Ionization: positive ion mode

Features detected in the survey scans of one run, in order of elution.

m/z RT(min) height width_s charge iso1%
355.287 16.79 4.8e1 7 - -
832.621 16.79 4.0e1 7 - -
528.543 16.79 3.9e1 3 - -
640.554 16.79 1.5e2 5 - -
493.440 16.79 1.4e2 4 - -
505.437 16.79 1.3e2 23 - -
477.409 16.79 1.1e2 4 - -
660.488 16.79 6.3e1 6 - -
772.587 16.79 5.7e1 11 - -
500.502 16.79 4.5e1 2 - -
542.442 16.80 1.5e2 6 - -
545.455 16.80 1.3e2 5 - -
658.612 16.80 1.3e2 21 - -
393.310 16.80 1.3e2 18 - -
850.226 16.80 1.1e2 6 1 87
384.352 16.80 3.7e1 3 - -
633.586 16.81 1.5e2 13 - -
610.611 16.81 1.2e2 3 - -
503.424 16.81 1.2e2 5 - -
462.394 16.81 1.2e2 13 - -
488.404 16.81 1.0e2 4 - -
699.586 16.81 1.0e2 5 - -
513.406 16.81 1.0e2 9 - -
475.392 16.81 9.6e1 5 - -
663.635 16.81 9.2e1 9 - -
366.315 16.81 8.4e1 16 - -
469.439 16.81 8.2e1 6 - -
639.527 16.81 8.1e1 10 - -
725.595 16.81 7.8e1 5 - -
421.347 16.81 6.8e1 6 - -
528.539 16.81 5.8e1 10 - -
567.449 16.81 5.6e1 6 - -
739.614 16.81 5.3e1 5 - -
389.278 16.81 4.9e1 3 - -
704.512 16.81 4.8e1 6 - -
611.513 16.82 9.2e1 6 - -
556.566 16.82 8.1e1 27 - -
541.436 16.82 8.0e1 6 - -
611.630 16.82 4.8e1 3 - -
705.689 16.82 4.8e1 7 - -
363.292 16.82 4.3e1 4 - -
428.417 16.82 4.3e1 2 - -
431.333 16.82 3.8e1 4 - -
491.422 16.83 1.2e2 3 - -
679.666 16.83 6.5e1 11 - -
472.374 16.83 6.0e1 7 - -
708.688 16.83 5.4e1 3 - -
804.607 16.83 4.4e1 5 - -
511.488 16.84 1.5e2 23 - -
686.632 16.84 1.2e2 8 - -
569.453 16.84 1.2e2 6 - -
617.572 16.84 1.2e2 17 - -
497.366 16.84 7.5e1 4 - -
412.377 16.84 7.3e1 6 - -
457.354 16.84 6.9e1 5 - -
377.294 16.84 5.4e1 10 - -
313.233 16.84 5.2e1 7 - -
432.343 16.84 4.5e1 4 - -
486.491 16.84 4.1e1 8 - -
544.471 16.84 1.5e2 18 - -
561.495 16.84 1.5e2 11 - -
657.546 16.84 1.3e2 6 - -
638.636 16.84 1.2e2 3 - -
517.438 16.84 1.2e2 5 - -
501.408 16.84 9.0e1 5 - -
713.591 16.84 8.5e1 4 - -
446.348 16.84 7.9e1 7 - -
728.566 16.84 7.1e1 4 - -
371.306 16.84 7.0e1 4 - -
745.563 16.84 6.1e1 9 - -
609.495 16.84 6.0e1 3 - -
409.356 16.84 5.0e1 6 - -
552.174 16.84 4.6e1 3 - -
521.476 16.85 1.6e2 10 - -
621.589 16.85 1.6e2 7 - -
519.456 16.85 1.4e2 9 - -
513.403 16.85 1.0e2 10 - -
726.624 16.85 9.8e1 4 - -
663.646 16.85 9.1e1 8 - -
483.455 16.85 9.0e1 4 - -
550.175 16.85 7.7e1 4 - -
519.128 16.85 7.2e1 4 - -
718.702 16.85 6.7e1 9 - -
584.593 16.85 6.4e1 3 - -
402.289 16.85 5.6e1 10 - -
382.328 16.85 5.4e1 4 - -
557.089 16.85 4.1e1 3 - -
103.958 16.85 3.9e1 3 - -
676.653 16.86 1.3e2 8 - -
629.544 16.86 1.2e2 3 - -
658.619 16.86 1.2e2 4 - -
475.385 16.86 1.1e2 3 - -
659.509 16.86 1.1e2 3 - -
473.362 16.86 9.4e1 7 - -
483.383 16.86 9.2e1 6 - -
745.553 16.86 6.8e1 5 - -
377.300 16.86 6.2e1 18 - -
514.522 16.86 5.7e1 10 - -
409.349 16.86 4.7e1 4 - -
533.466 16.87 1.4e2 10 - -
442.430 16.87 6.0e1 24 - -
749.546 16.87 5.4e1 4 - -
789.601 16.87 5.4e1 9 - -
349.284 16.87 4.5e1 6 - -
547.481 16.88 1.5e2 24 - -
700.544 16.88 1.3e2 4 - -
703.539 16.88 1.1e2 6 - -
583.592 16.88 1.0e2 15 - -
568.464 16.88 8.9e1 4 - -
422.363 16.88 8.6e1 5 - -
411.355 16.88 7.4e1 12 - -
616.451 16.88 7.2e1 6 - -
570.587 16.88 6.7e1 10 - -
433.347 16.88 6.6e1 10 - -
584.601 16.88 6.6e1 4 - -
542.553 16.88 6.5e1 7 - -
663.455 16.88 6.1e1 6 - -
665.660 16.88 6.0e1 4 - -
730.683 16.88 5.8e1 4 - -
595.586 16.89 1.5e2 9 - -
611.173 16.89 1.0e2 14 - -
497.478 16.89 1.0e2 10 - -
742.603 16.89 8.9e1 3 - -
273.169 16.89 8.4e1 14 - -
541.425 16.89 8.4e1 5 - -
471.357 16.89 7.2e1 6 - -
413.275 16.89 7.0e1 5 - -
709.585 16.89 6.5e1 6 - -
417.314 16.89 5.2e1 3 - -
509.475 16.90 1.5e2 10 - -
452.403 16.90 1.5e2 4 - -
610.616 16.90 1.3e2 4 - -
668.575 16.90 1.2e2 4 - -
447.358 16.90 1.1e2 8 - -
425.376 16.90 1.0e2 10 - -
456.436 16.90 7.9e1 5 - -
720.695 16.90 5.8e1 7 - -
402.292 16.90 5.0e1 4 - -
698.593 16.90 1.4e2 15 - -
487.378 16.90 1.3e2 11 - -
673.584 16.90 1.1e2 4 - -
596.481 16.90 1.0e2 10 - -
540.424 16.90 8.8e1 4 - -
556.577 16.90 6.4e1 12 - -
788.595 16.90 6.1e1 3 - -
715.567 16.90 6.1e1 3 - -
511.384 16.90 5.6e1 3 - -
703.667 16.90 5.5e1 6 - -
718.538 16.90 5.3e1 7 - -
291.249 16.90 5.3e1 4 - -
760.564 16.90 4.9e1 3 - -
577.379 16.90 4.8e1 3 - -
519.448 16.91 1.4e2 6 - -
613.511 16.91 1.4e2 8 - -
545.464 16.91 1.1e2 7 - -
488.411 16.91 1.1e2 4 - -
392.293 16.91 9.8e1 8 - -
649.630 16.91 9.4e1 15 - -
790.586 16.91 7.8e1 13 - -
610.500 16.91 7.2e1 6 - -
427.384 16.91 4.7e1 4 - -
432.354 16.91 4.5e1 5 - -
744.704 16.91 4.0e1 4 - -
445.322 16.92 1.5e2 7 - -
517.437 16.92 1.2e2 3 - -
638.645 16.92 1.2e2 6 - -
652.657 16.92 1.1e2 10 - -
475.391 16.92 9.9e1 8 - -
569.563 16.92 9.7e1 4 - -
448.381 16.92 9.4e1 12 - -
395.331 16.92 6.3e1 17 - -
279.161 16.92 4.8e1 7 - -
640.561 16.93 1.6e2 4 - -
644.596 16.93 1.5e2 4 - -
674.636 16.93 1.4e2 7 - -
441.348 16.93 1.1e2 7 - -
706.694 16.93 7.6e1 7 - -
697.583 16.93 6.8e1 5 - -
217.106 16.93 6.8e1 24 - -
472.368 16.93 6.1e1 7 - -
736.657 16.93 5.6e1 3 - -
679.679 16.93 5.2e1 5 - -
660.487 16.93 5.1e1 4 - -
746.733 16.93 3.7e1 5 - -
571.468 16.94 1.5e2 5 - -
631.573 16.94 1.1e2 4 - -
789.451 16.94 1.0e2 5 - -
423.353 16.94 9.6e1 6 - -
690.659 16.95 1.2e2 6 - -
647.608 16.95 1.1e2 10 - -
406.330 16.95 5.7e1 5 - -
512.402 16.95 1.2e2 15 - -
495.452 16.95 1.2e2 3 - -
629.554 16.95 1.2e2 4 - -
597.488 16.95 8.7e1 5 - -
625.520 16.95 8.5e1 5 - -
102.093 16.95 5.3e1 4 - -
725.619 16.95 5.3e1 6 - -
765.516 16.95 5.3e1 4 - -
784.642 16.95 4.9e1 8 - -
698.586 16.96 1.5e2 4 - -
712.609 16.96 1.2e2 18 - -
444.351 16.96 5.8e1 3 - -
754.663 16.96 5.6e1 4 - -
786.608 16.96 5.1e1 4 - -
474.388 16.97 9.1e1 9 - -
802.599 16.97 4.5e1 4 - -
526.526 16.98 1.6e2 4 - -
547.487 16.98 1.4e2 5 - -
511.497 16.98 1.1e2 3 - -
643.572 16.98 1.0e2 8 - -
664.650 16.99 1.4e2 8 - -
704.670 16.99 8.8e1 3 - -
313.237 16.99 5.7e1 10 - -
431.319 16.99 4.6e1 4 - -
421.343 17.00 6.5e1 7 - -
647.598 17.01 1.5e2 5 - -
599.502 17.01 1.4e2 9 - -
760.199 17.01 1.2e2 16 - -
514.421 17.01 1.0e2 5 - -
499.384 17.01 1.0e2 5 - -
711.612 17.01 8.2e1 11 - -
689.523 17.01 8.0e1 7 - -
412.383 17.01 7.7e1 13 - -
730.566 17.01 6.5e1 6 - -
623.614 17.02 1.5e2 16 - -
587.507 17.02 1.5e2 4 - -
517.430 17.02 1.5e2 5 - -
481.441 17.02 1.4e2 16 - -
516.438 17.02 1.4e2 14 - -
459.349 17.02 1.3e2 19 - -
597.598 17.02 1.3e2 17 - -
502.421 17.02 1.3e2 37 - -
759.207 17.02 1.3e2 15 - -
474.393 17.02 1.2e2 17 - -
661.624 17.02 1.1e2 9 - -
641.550 17.02 1.1e2 11 - -
541.435 17.02 1.1e2 8 - -
746.554 17.02 1.1e2 18 - -
596.489 17.02 1.0e2 3 - -
381.317 17.02 1.0e2 24 - -
740.652 17.02 9.7e1 6 - -
469.442 17.02 9.3e1 9 - -
617.460 17.02 9.0e1 5 - -
403.296 17.02 8.5e1 24 - -
644.476 17.02 7.8e1 8 - -
397.332 17.02 7.8e1 12 - -
409.354 17.02 7.5e1 12 - -
500.505 17.02 7.0e1 7 - -
442.434 17.02 6.4e1 6 - -
457.353 17.02 6.2e1 3 - -
322.299 17.02 4.4e1 6 - -
413.384 17.02 3.8e1 7 - -
481.436 17.03 1.5e2 29 - -
467.422 17.03 1.4e2 13 - -
488.404 17.03 1.4e2 15 - -
645.577 17.03 1.4e2 9 - -
690.670 17.03 1.4e2 4 - -
473.365 17.03 1.3e2 18 - -
449.375 17.03 1.3e2 21 - -
584.485 17.03 1.3e2 3 - -
682.588 17.03 1.2e2 6 - -
470.457 17.03 1.2e2 42 - -
555.550 17.03 1.1e2 10 - -
568.463 17.03 1.1e2 14 - -
726.634 17.03 1.1e2 4 - -
415.301 17.03 1.0e2 7 - -
582.475 17.03 8.5e1 8 - -
727.614 17.03 8.3e1 7 - -
651.539 17.03 8.0e1 5 - -
467.340 17.03 7.1e1 4 - -
368.311 17.03 7.0e1 9 - -
789.609 17.03 6.4e1 7 - -
384.351 17.03 6.3e1 12 - -
791.596 17.03 5.5e1 6 - -
832.658 17.03 4.2e1 5 - -
461.369 17.04 1.3e2 6 - -
688.655 17.04 1.3e2 5 - -
712.615 17.04 1.3e2 5 - -
663.623 17.04 1.2e2 3 - -
513.411 17.04 1.2e2 11 - -
489.407 17.04 1.1e2 10 - -
483.458 17.04 1.1e2 5 - -
394.334 17.04 1.0e2 14 - -
710.620 17.04 1.0e2 12 - -
500.410 17.04 9.0e1 17 - -
417.307 17.04 8.2e1 8 - -
717.548 17.04 7.8e1 17 - -
472.378 17.04 7.8e1 7 - -
761.203 17.04 7.4e1 10 - -
705.502 17.04 6.6e1 5 - -
733.537 17.04 6.3e1 5 - -
398.361 17.04 6.1e1 13 - -
674.482 17.04 5.7e1 3 - -
770.632 17.04 5.7e1 5 - -
448.380 17.05 1.4e2 19 - -
617.567 17.05 1.4e2 11 - -
671.573 17.05 1.3e2 8 - -
583.470 17.05 1.1e2 7 - -
527.525 17.05 1.0e2 14 - -
638.528 17.05 9.5e1 8 - -
672.510 17.05 8.0e1 8 - -
367.306 17.05 7.1e1 10 - -
752.649 17.05 6.2e1 4 - -
782.669 17.05 6.0e1 5 - -
485.482 17.05 5.1e1 4 - -
702.525 17.06 1.4e2 9 - -
497.471 17.06 1.4e2 13 - -
760.209 17.06 1.2e2 10 - -
639.533 17.06 1.1e2 9 - -
443.331 17.06 1.1e2 40 - -
425.371 17.06 1.0e2 14 - -
456.448 17.06 7.5e1 5 - -
675.488 17.06 6.5e1 8 - -
370.331 17.06 5.1e1 8 - -
792.641 17.06 5.0e1 5 - -
449.378 17.06 1.5e2 38 - -
654.584 17.06 1.5e2 21 - -
436.381 17.06 1.4e2 25 - -
415.297 17.06 1.1e2 44 - -
659.607 17.06 1.0e2 9 - -
625.635 17.06 8.5e1 3 - -
716.686 17.06 8.4e1 10 - -
499.500 17.06 7.1e1 13 - -
457.344 17.06 6.7e1 11 - -
427.303 17.06 5.8e1 4 - -
352.299 17.06 5.5e1 18 - -
291.254 17.06 5.0e1 8 - -
450.402 17.07 1.5e2 10 - -
543.445 17.07 1.4e2 9 - -
503.422 17.07 1.4e2 9 - -
447.360 17.07 1.3e2 4 - -
692.685 17.07 1.2e2 7 - -
659.500 17.07 9.0e1 8 - -
540.427 17.07 8.7e1 4 - -
392.304 17.07 8.4e1 5 - -
679.681 17.07 7.4e1 5 - -
689.512 17.07 7.2e1 3 - -
403.298 17.07 7.0e1 10 - -
369.316 17.07 6.1e1 4 - -
511.387 17.07 6.0e1 5 - -
491.423 17.08 1.6e2 39 - -
503.413 17.08 1.5e2 12 - -
629.541 17.08 1.5e2 3 - -
627.532 17.08 1.4e2 22 - -
703.545 17.08 1.2e2 8 - -
637.635 17.08 1.0e2 4 - -
597.486 17.08 9.0e1 9 - -
665.663 17.08 8.4e1 4 - -
689.647 17.08 7.6e1 6 - -
433.347 17.08 7.2e1 22 - -
661.492 17.08 7.1e1 5 - -
382.334 17.08 7.0e1 26 - -
786.607 17.08 5.6e1 4 - -
442.339 17.08 5.5e1 4 - -
681.693 17.08 4.4e1 5 - -
621.408 17.08 3.7e1 3 - -
635.603 17.09 1.6e2 10 - -
437.377 17.09 1.3e2 73 - -
499.394 17.09 1.1e2 21 - -
730.694 17.09 5.4e1 7 - -
611.182 17.09 4.6e1 6 - -
623.497 17.10 9.6e1 5 - -
726.609 17.10 9.3e1 3 - -
584.601 17.10 8.1e1 7 - -
525.411 17.10 6.7e1 4 - -
528.532 17.10 6.0e1 4 - -
335.276 17.11 1.3e2 57 - -
583.589 17.11 1.2e2 18 - -
514.427 17.11 1.1e2 8 - -
555.550 17.11 1.0e2 5 - -
501.403 17.11 1.0e2 15 - -
747.552 17.11 7.8e1 7 - -
610.177 17.11 6.8e1 10 - -
217.106 17.11 6.7e1 7 - -
313.234 17.11 6.4e1 13 - -
612.171 17.11 4.5e1 5 - -
537.155 17.11 4.4e1 3 - -
378.308 17.11 3.6e1 3 - -
517.425 17.12 1.5e2 6 - -
699.582 17.12 1.5e2 17 - -
690.658 17.12 1.5e2 10 - -
465.402 17.12 1.5e2 7 - -
512.400 17.12 1.4e2 7 - -
597.607 17.12 1.2e2 6 - -
394.338 17.12 1.0e2 9 - -
421.344 17.12 8.7e1 4 - -
428.412 17.12 6.9e1 11 - -
475.389 17.12 1.5e2 21 - -
439.384 17.12 1.3e2 5 - -
624.522 17.12 8.9e1 9 - -
660.486 17.12 6.5e1 3 - -
399.307 17.12 6.4e1 4 - -
355.284 17.12 5.9e1 4 - -
416.312 17.12 4.3e1 9 - -
450.396 17.13 1.6e2 22 - -
439.391 17.13 1.2e2 7 - -
702.669 17.13 1.1e2 37 - -
570.586 17.13 9.7e1 16 - -
435.363 17.13 9.3e1 26 - -
